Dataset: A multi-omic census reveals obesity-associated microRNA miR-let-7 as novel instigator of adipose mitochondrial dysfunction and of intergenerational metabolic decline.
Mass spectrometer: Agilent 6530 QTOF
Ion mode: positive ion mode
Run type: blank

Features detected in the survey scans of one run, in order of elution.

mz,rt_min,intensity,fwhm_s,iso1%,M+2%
615.216,4.87,1.7e3,1,-,-
455.081,4.87,1.7e3,2,-,-
223.988,4.87,1.4e3,3,-,-
134.079,4.87,7.9e2,2,-,-
569.183,4.87,7.9e2,1,-,-
224.130,4.88,1.2e3,3,-,-
129.073,4.88,1.0e3,7,-,-
695.150,4.88,7.4e2,13,-,-
521.167,4.88,2.1e3,2,-,-
499.190,4.88,1.7e3,2,-,-
833.250,4.89,2.4e3,1,52,-
563.186,4.89,9.5e2,2,-,-
711.124,4.89,7.8e2,3,-,-
657.209,4.89,3.5e3,3,-,-
204.024,4.89,2.0e3,3,-,-
363.600,4.89,1.3e3,2,-,-
202.526,4.89,1.2e3,3,-,-
413.042,4.89,9.8e2,4,-,-
754.154,4.90,3.5e3,3,-,-
446.042,4.90,3.0e3,4,30,-
464.177,4.90,2.6e3,3,29,-
538.158,4.90,2.2e3,3,75,-
213.053,4.90,1.3e3,3,-,-
394.094,4.90,1.3e3,2,-,-
751.154,4.90,1.2e3,3,-,-
632.301,4.90,1.2e3,2,-,-
93.071,4.90,1.0e3,3,-,-
418.045,4.90,9.0e2,2,-,-
765.153,4.90,8.4e2,3,-,-
253.142,4.90,7.7e2,2,-,-
405.257,4.90,7.5e2,3,-,-
169.026,4.90,3.4e3,2,-,-
147.080,4.90,3.0e3,3,-,-
753.159,4.90,2.8e3,3,-,-
209.117,4.90,2.4e3,4,-,-
637.258,4.90,1.9e3,2,39,-
796.154,4.90,1.6e3,2,60,-
403.045,4.90,1.6e3,4,-,-
257.079,4.90,1.4e3,2,-,-
188.046,4.90,1.3e3,3,-,-
468.202,4.90,7.5e2,2,-,-
363.101,4.91,3.2e3,3,-,-
187.048,4.91,2.4e3,3,-,-
103.055,4.91,1.6e3,3,-,-
759.151,4.91,1.4e3,3,-,-
105.046,4.91,1.3e3,4,-,-
389.290,4.91,1.2e3,3,-,-
497.181,4.91,7.8e2,2,-,-
544.250,4.91,2.6e3,5,-,-
251.186,4.91,1.9e3,7,-,-
293.135,4.91,1.7e3,4,-,-
204.027,4.91,1.2e3,3,-,-
404.045,4.92,1.9e3,3,-,-
396.086,4.92,1.5e3,4,-,-
519.163,4.92,1.2e3,2,-,-
202.024,4.92,9.3e2,4,-,-
388.116,4.92,8.1e2,3,-,-
409.039,4.92,7.9e2,3,-,-
95.086,4.93,2.1e3,3,-,-
453.152,4.93,1.8e3,3,-,-
490.183,4.93,1.2e3,1,-,-
391.283,4.93,1.1e3,43,-,-
767.174,4.93,1.8e3,5,-,-
473.033,4.93,1.0e3,3,-,-
676.322,4.93,9.8e2,2,-,-
471.066,4.94,1.1e3,7,-,-
179.990,4.94,1.0e3,4,-,-
411.057,4.94,1.8e3,5,-,-
223.990,4.94,1.2e3,3,-,-
174.184,4.94,1.1e3,2,-,-
419.312,4.94,1.1e3,7,-,-
296.150,4.94,1.0e3,3,-,-
277.143,4.95,2.2e3,4,31,-
130.158,4.95,1.5e3,4,-,-
110.012,4.95,1.4e3,13,-,-
631.190,4.95,1.3e3,2,-,-
116.976,4.95,1.2e3,4,-,-
613.210,4.95,9.9e2,2,-,-
151.035,4.95,7.7e2,4,-,-
317.138,4.95,3.1e3,2,30,-
263.078,4.95,2.4e3,2,-,-
477.126,4.95,1.9e3,2,-,-
184.987,4.95,8.8e2,3,-,-
84.962,4.95,8.7e2,4,-,-
140.069,4.96,2.1e3,2,-,-
61.008,4.96,2.1e3,4,-,-
178.122,4.96,1.4e3,3,-,-
716.122,4.96,1.4e3,15,36,-
100.156,4.96,1.3e3,4,-,-
90.008,4.96,1.1e3,3,-,-
136.056,4.96,1.1e3,4,-,-
619.110,4.96,1.0e3,1,-,-
149.990,4.96,8.1e2,1,-,-
550.210,4.96,3.4e3,2,-,-
565.186,4.96,1.7e3,2,-,-
122.964,4.96,1.6e3,4,-,-
167.013,4.96,1.6e3,3,-,-
497.181,4.96,1.3e3,1,-,-
68.995,4.96,1.2e3,4,-,-
500.226,4.97,3.0e3,2,-,-
